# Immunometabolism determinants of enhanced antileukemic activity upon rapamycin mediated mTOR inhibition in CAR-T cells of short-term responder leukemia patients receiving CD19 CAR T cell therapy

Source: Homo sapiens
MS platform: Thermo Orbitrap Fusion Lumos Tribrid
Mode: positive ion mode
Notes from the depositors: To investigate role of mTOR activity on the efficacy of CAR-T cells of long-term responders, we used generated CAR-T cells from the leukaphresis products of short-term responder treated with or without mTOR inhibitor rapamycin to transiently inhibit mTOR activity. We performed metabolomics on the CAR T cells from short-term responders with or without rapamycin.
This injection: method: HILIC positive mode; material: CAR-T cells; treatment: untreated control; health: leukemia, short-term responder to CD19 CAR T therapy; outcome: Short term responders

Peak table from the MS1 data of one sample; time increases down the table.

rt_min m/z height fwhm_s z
9.63 101.0709 3.2e5 18 -
9.63 395.1955 3.1e5 8 -
9.63 431.1400 2.8e5 9 -
9.63 191.0896 2.3e5 7 -
9.63 197.1284 2.2e5 38 -
9.63 94.0732 2.0e5 5 -
9.63 91.0542 2.0e5 6 -
9.63 399.1179 2.0e5 7 -
9.63 106.0732 1.7e5 5 -
9.63 555.1744 1.6e5 8 1
9.63 581.1651 1.6e5 7 -
9.63 370.1156 1.5e5 8 -
9.63 471.0440 1.1e5 8 -
9.63 79.0542 1.1e5 8 -
9.64 537.2013 1.2e6 8 -
9.64 108.0524 9.1e5 8 1
9.64 89.0345 4.0e5 6 -
9.64 521.2237 3.4e5 7 -
9.64 337.1428 2.3e5 55 -
9.64 413.0692 1.8e5 8 -
9.64 422.1959 1.7e5 7 -
9.64 133.0558 1.4e5 5 -
9.64 136.0618 1.2e5 22 -
9.64 105.0659 1.2e5 16 -
9.65 308.1390 4.7e5 9 -
9.65 122.0680 1.6e5 8 -
9.65 87.0553 1.4e5 24 -
9.66 122.0820 5.0e5 6 -
9.66 228.0198 4.2e5 36 -
9.66 121.0789 2.7e5 8 -
9.66 266.0806 1.7e5 13 -
9.66 147.0764 1.7e5 15 -
9.66 123.0909 1.6e5 8 -
9.66 190.0749 1.5e5 8 -
9.66 229.0038 1.3e5 54 -
9.66 285.0262 1.2e5 8 -
9.67 538.2044 3.2e5 8 -
9.68 144.1020 3.9e5 5 -
9.68 131.0815 1.9e5 8 -
9.68 204.0196 1.5e5 9 -
9.68 80.0495 1.4e5 60 -
9.68 303.0136 1.4e5 15 -
9.68 430.1615 1.4e5 13 -
9.69 250.0856 6.9e5 14 -
9.69 144.1132 4.9e5 18 -
9.69 101.0709 3.8e5 5 -
9.69 359.1245 2.6e5 14 -
9.69 272.0676 1.4e5 10 -
9.69 522.2262 1.4e5 8 -
9.69 178.0862 1.2e5 6 -
9.70 89.0709 3.0e5 9 -
9.70 97.0760 2.1e5 13 -
9.70 130.0863 1.7e5 7 -
9.70 87.0998 1.4e5 8 -
9.70 152.0706 1.9e5 22 -
9.70 118.0803 1.7e5 5 -
9.70 255.1816 1.2e5 8 -
9.71 167.1629 9.8e5 6 1
9.73 252.0197 5.0e5 55 -
9.73 126.1365 1.2e5 8 -
9.73 123.0804 1.2e5 23 -
9.74 140.0682 2.5e5 5 -
9.74 180.0326 1.2e5 6 -
9.75 125.1073 6.4e5 24 -
9.75 124.0869 5.8e5 17 -
9.75 435.1622 3.2e5 7 1
9.75 88.0757 2.3e5 12 -
9.75 98.0713 2.2e5 9 -
9.75 162.9071 1.7e5 6 -
9.75 473.1091 1.3e5 7 -
9.76 130.1590 4.1e5 31 -
9.76 80.9479 1.6e5 6 -
9.76 217.1048 1.5e5 4 -
9.77 313.0442 7.0e5 5 -
9.77 200.0231 5.9e5 24 -
9.77 408.1797 1.3e5 19 -
9.78 102.1277 1.1e6 12 -
9.78 241.0854 6.2e5 5 -
9.78 101.0710 6.0e5 5 -
9.78 139.1230 2.5e5 60 -
9.78 180.9785 1.3e5 5 -
9.78 348.0536 1.2e5 5 -
9.79 329.0180 6.2e5 3 -
9.79 81.0447 5.4e5 4 -
9.79 86.9086 3.9e5 5 -
9.79 96.9218 2.1e5 2 -
9.80 84.9112 9.2e5 3 -
9.80 307.0363 9.0e5 4 -
9.80 344.9918 8.3e5 7 -
9.80 100.0869 3.5e5 29 -
9.80 194.8548 2.8e5 3 -
9.80 346.9895 1.9e5 3 -
9.80 227.0276 1.7e5 3 -
9.81 179.0353 1.3e6 6 1
9.82 232.8110 3.0e5 17 -
9.82 120.9662 1.9e5 3 -
9.82 164.1281 1.5e5 3 -
9.83 122.0712 1.3e6 5 -
9.83 156.0421 1.2e6 10 -
9.83 94.9296 7.0e5 7 -
9.83 156.0785 5.1e5 10 -
9.83 438.9553 3.8e5 7 -
9.83 237.8916 2.5e5 10 -
9.84 144.0477 5.3e5 4 -
9.84 340.9785 3.6e5 4 -
9.84 96.9277 1.3e5 2 -
9.85 114.8929 1.2e6 15 -
9.85 317.9240 3.5e5 8 -
9.85 210.8728 3.3e5 8 -
9.85 239.9167 2.1e5 6 -
9.85 375.0985 2.0e5 4 -
9.85 410.8782 1.6e5 3 -
9.86 79.9896 1.2e6 4 -
9.86 406.8270 6.8e5 8 -
9.86 516.8305 6.7e5 6 -
9.86 416.8955 5.8e5 8 -
9.86 506.8010 5.2e5 8 -
9.86 604.7789 4.3e5 7 -
9.86 612.8497 3.2e5 6 -
9.86 508.7993 2.7e5 7 -
9.86 322.8750 2.6e5 5 -
9.86 700.7582 2.0e5 3 -
9.86 83.7225 1.3e5 6 -
9.87 630.8219 1.4e6 5 1
9.87 122.9245 1.3e6 6 -
9.87 504.8036 7.6e5 7 -
9.87 602.7807 5.3e5 8 -
9.87 610.8508 5.0e5 8 -
9.87 418.8538 4.8e5 6 -
9.87 83.2228 4.2e5 6 -
9.87 826.7752 4.0e5 4 -
9.87 334.8688 3.9e5 6 -
9.87 470.8059 3.1e5 9 -
9.87 710.7858 2.6e5 5 -
9.87 292.8820 2.3e5 7 -
9.87 124.9226 2.2e5 7 -
9.87 335.8686 2.0e5 9 -
9.87 702.7547 1.8e5 3 -
9.87 606.7774 1.6e5 5 -
9.88 514.8322 1.3e6 5 -
9.88 416.8558 1.2e6 6 -
9.88 612.8095 1.1e6 5 -
9.88 512.8742 1.0e6 7 -
9.88 728.7986 7.0e5 5 -
9.88 408.8244 4.9e5 8 -
9.88 166.9507 4.7e5 9 -
9.88 83.2244 3.8e5 5 -
9.88 77.9264 2.3e5 6 -
9.88 708.8282 2.0e5 7 -
9.88 666.7600 1.9e5 3 -
9.88 81.9878 1.8e5 9 -
9.88 212.8702 1.6e5 8 -
9.88 164.9351 1.5e5 8 -
9.89 140.9363 1.3e6 7 -
9.89 614.8077 4.7e5 6 -
9.89 312.9024 3.7e5 10 -
9.89 394.9043 2.1e5 9 -
9.89 808.7638 2.1e5 5 -
9.89 712.7833 1.7e5 5 -
9.89 192.9064 1.6e5 7 -
9.89 346.9105 1.5e5 4 -
9.90 222.8998 5.1e5 7 -
9.90 697.8975 2.2e5 5 -
9.90 231.0973 1.4e5 6 -
9.90 686.7849 1.4e5 6 -
9.91 514.8724 4.0e5 8 -
9.91 599.9220 3.2e5 5 -
9.91 435.8712 2.3e5 5 -
9.91 212.8519 2.1e5 16 -
9.91 314.8980 2.0e5 10 -
9.91 588.8604 1.8e5 6 -
9.92 305.9908 1.1e6 5 -
9.92 403.9677 8.4e5 6 1
9.92 290.8839 7.0e5 9 -
9.92 501.9448 3.9e5 6 -
9.92 472.8050 1.8e5 7 -
9.92 330.7883 1.5e5 9 -
9.93 318.9186 1.0e6 9 -
9.93 392.9064 9.0e5 9 -
9.93 372.8293 5.3e5 9 -
9.93 312.8454 4.2e5 8 -
9.93 374.8273 2.4e5 2 -
9.93 307.9887 2.1e5 5 -
9.93 178.9507 1.6e5 3 -
9.93 278.9536 1.5e5 26 -
9.93 410.8791 1.4e5 4 -
9.94 86.0964 8.5e5 5 -
9.94 294.9296 8.1e5 12 -
9.94 178.8735 5.4e5 12 -
9.94 298.9866 4.8e5 5 -
9.94 490.8830 2.3e5 9 -
9.94 116.8909 2.2e5 10 -
9.94 362.9050 1.5e5 2 -
9.94 296.9275 1.4e5 7 -
9.94 261.0306 1.1e6 5 -
9.94 189.0524 2.8e5 11 -
9.94 100.0868 2.1e5 2 -
9.94 365.9205 1.3e5 5 -
9.95 106.0862 8.5e5 3 -
9.95 277.1046 2.1e5 14 -
9.96 223.0748 1.3e6 6 -
9.96 233.0789 6.1e5 6 1
9.96 120.9662 2.1e5 7 -
9.97 86.0964 1.1e6 5 -
9.97 196.9524 2.2e5 20 -
9.97 164.1281 2.1e5 5 -
9.98 94.9296 6.0e5 2 -
9.98 124.0869 4.2e5 3 -
9.98 292.8760 1.7e5 6 -
9.98 145.1084 1.4e5 6 -
9.98 98.0713 1.3e5 8 -
9.98 178.1227 1.3e5 28 -
9.98 266.8393 1.2e5 5 -
9.99 81.0447 5.2e5 9 -
9.99 100.0869 4.3e5 3 -
9.99 89.0345 2.3e5 4 -
9.99 176.1395 1.9e5 14 -
9.99 123.9644 1.3e5 28 -
10.00 179.0353 1.4e6 27 -
10.00 162.0087 2.3e5 27 -
10.00 265.1773 2.0e5 28 -
10.00 119.1260 1.6e5 27 -
10.00 267.9680 1.1e5 15 -
10.02 100.0869 4.7e5 6 -
10.04 181.0334 6.4e5 21 -
10.04 124.0869 5.8e5 4 -
10.04 89.0346 3.6e5 3 -
10.04 139.9147 2.9e5 24 -
10.04 88.0757 2.4e5 6 -
10.04 164.0069 1.2e5 26 -
10.05 194.8549 3.1e5 13 -
10.06 160.1081 7.4e5 9 1
10.07 102.1277 1.0e6 11 -
10.07 160.9014 3.2e5 12 -
10.08 96.9218 1.9e5 24 -
10.09 237.0905 2.4e5 18 -
10.10 102.0549 2.5e5 66 -
10.11 124.0869 6.3e5 4 1
10.12 81.0447 4.9e5 5 -
10.12 88.0757 3.4e5 5 -
10.12 217.0045 1.5e5 5 -
10.13 179.0486 4.3e5 7 -
10.14 125.1074 7.1e5 12 -
10.14 158.1288 5.9e5 6 1
10.15 721.5059 1.3e5 25 -
10.16 266.0806 1.5e5 12 -
10.16 239.1491 1.4e5 22 -
10.16 401.1253 1.3e5 8 -
10.17 102.1278 9.6e5 4 -
10.17 121.9662 2.6e5 22 -
10.17 139.1230 2.1e5 27 -
10.17 107.0896 1.4e5 18 -
10.17 138.0913 1.4e5 25 -
10.18 328.9971 9.2e5 11 -
10.18 125.1073 7.5e5 14 -
10.18 363.1696 4.9e5 8 1
10.18 130.1590 4.7e5 12 -
10.18 116.0706 3.3e5 9 -
10.18 102.0550 2.7e5 6 -
10.18 202.2165 2.1e5 27 -
10.18 386.9556 1.9e5 11 -
10.18 663.4531 1.4e5 27 1
10.19 150.0584 4.1e5 7 -
10.19 133.0972 3.0e5 8 -
10.19 220.0752 2.1e5 5 -
10.19 225.0905 1.9e5 9 -
10.20 330.9947 1.6e5 10 -
10.21 262.0857 2.7e5 22 -
10.21 152.0473 1.7e5 26 -
10.21 101.0709 1.3e5 27 -
10.22 313.0233 1.3e6 13 -
10.22 124.0869 6.6e5 9 -
10.22 147.0764 4.3e5 18 -
10.22 97.0760 2.0e5 27 -
10.23 122.0812 5.7e5 8 -
10.23 505.1632 1.5e5 8 -
10.24 315.0205 1.5e5 13 -
10.26 91.0502 2.0e5 17 -
10.26 100.1121 1.6e5 28 -
10.26 370.9816 1.3e5 14 -
10.27 158.1539 1.7e5 24 -
10.27 130.0975 1.5e5 15 -
10.27 547.0903 1.2e5 8 -
10.28 122.0811 6.4e5 3 1
10.28 251.0698 2.5e5 12 1
10.28 197.1285 1.2e5 20 -
10.28 487.1527 1.2e5 7 -
10.29 118.0863 1.3e6 2 -
10.29 252.0198 5.3e5 20 -
10.29 130.1590 4.5e5 8 -
10.29 332.0587 2.5e5 13 1
10.29 162.0761 1.7e5 7 -
10.29 311.1385 1.6e5 10 -
10.29 113.0709 1.2e5 9 -
10.29 314.0267 1.2e5 14 -
10.30 184.0456 1.1e5 18 -
10.31 200.0046 1.3e5 21 -
10.31 204.0197 1.2e5 18 -
10.32 118.0862 1.0e6 4 -
10.32 102.1277 1.0e6 4 -
10.32 122.0811 8.0e5 4 -
10.32 195.1227 7.2e5 30 -
10.32 81.0447 5.3e5 13 -
10.32 95.0603 2.7e5 7 -
10.32 469.1417 1.6e5 5 -
10.32 471.0953 1.2e5 6 -
10.33 165.0509 5.0e5 24 1
10.33 228.0198 3.8e5 21 -
10.33 86.0964 3.4e5 5 -
10.33 102.0549 2.5e5 10 -
10.33 293.1281 2.4e5 7 -
10.33 446.1354 1.6e5 12 -
10.33 85.0283 1.3e5 4 -
10.33 168.1230 1.1e5 25 -
10.33 136.0618 1.1e5 19 -
10.34 151.0965 3.8e5 32 -
10.34 187.1441 2.8e5 7 -
10.34 131.1178 2.2e5 5 -
10.34 210.9931 2.0e5 18 -
10.34 97.9913 1.3e5 16 -
10.34 229.0038 1.3e5 18 -
10.34 157.1084 1.2e5 21 -
10.34 373.0348 1.2e5 11 -
10.34 288.2535 1.2e5 25 -
10.35 200.0230 7.3e5 24 -
10.35 158.0125 4.3e5 24 -
10.35 157.9746 2.7e5 25 -
10.35 104.0706 2.3e5 5 -
10.35 194.1176 2.0e5 16 -
10.35 375.0983 1.9e5 13 1
10.35 205.9825 1.3e5 4 -
10.35 239.1061 1.2e5 12 -
10.35 141.9834 1.2e5 23 -
10.36 83.0604 1.4e6 6 -
10.36 203.0526 1.2e6 4 1
10.36 200.9966 6.6e5 26 -
10.36 314.0572 6.2e5 3 1
10.36 279.0387 5.6e5 7 1
10.36 219.0266 5.0e5 5 -
10.36 139.9879 2.9e5 25 -
10.36 213.0903 2.0e5 6 -
10.36 359.1245 1.9e5 8 1
10.36 128.0818 1.8e5 17 -
10.36 383.1158 1.8e5 4 -
10.36 430.1615 1.5e5 7 1
10.36 129.0659 1.2e5 16 -
10.37 102.1277 8.5e5 8 -
10.37 225.2075 5.8e5 9 -
10.37 175.0012 1.6e5 24 -
10.37 274.0834 1.5e5 5 -
10.37 334.1542 1.3e5 4 -
10.38 297.0494 1.1e6 11 1
10.38 114.0662 2.7e5 4 -
10.38 190.0087 2.6e5 3 -
10.38 162.9069 1.5e5 4 -
10.38 76.0757 1.4e5 4 -
10.39 180.9785 6.5e5 3 -
10.39 133.9824 5.0e5 3 -
10.39 261.1312 1.8e5 2 -
10.39 164.9300 1.4e5 2 -
10.40 262.9816 1.2e6 4 -
10.40 226.9880 1.1e6 4 -
10.40 426.9876 7.6e5 3 -
10.40 280.9544 4.1e5 2 -
10.40 120.9663 2.2e5 2 -
10.41 366.9751 1.3e6 3 -
10.41 374.9626 1.2e6 3 -
10.41 326.0564 1.1e6 3 -
10.41 448.9787 1.0e6 3 -
10.41 399.2146 9.6e5 2 -
10.41 538.9687 9.0e5 3 -
10.41 456.9658 8.8e5 2 -
10.41 169.0942 6.8e5 3 -
10.41 80.9478 4.5e5 4 -
10.41 299.0090 2.6e5 2 -
10.42 162.0502 8.1e5 3 -
10.42 225.0346 8.0e5 4 -
10.42 246.9510 7.6e5 3 -
10.42 333.1003 5.8e5 3 -
10.43 104.9875 1.3e6 9 -
10.43 826.1248 1.1e6 3 -
10.43 127.1397 4.2e5 4 -
10.45 186.9822 1.3e6 4 -
10.45 255.9861 9.2e5 6 -
10.46 664.9981 1.2e6 7 -
10.46 600.0188 9.9e5 7 -
10.46 490.9631 7.5e5 6 -
10.47 354.0092 9.2e5 8 -
10.47 87.7513 1.1e6 9 -
10.48 160.0345 1.1e6 6 -
10.48 108.2504 1.0e6 9 -
10.49 87.7497 1.1e6 9 -
10.49 75.4470 1.0e6 7 -
10.49 273.8025 9.7e5 5 -
10.49 264.3194 8.0e5 10 -
10.49 501.9953 7.3e5 6 -
10.49 84.5573 6.5e5 9 -
10.50 843.5206 1.4e6 7 -
10.50 324.0408 1.1e6 7 -
10.50 128.7513 1.1e6 9 -
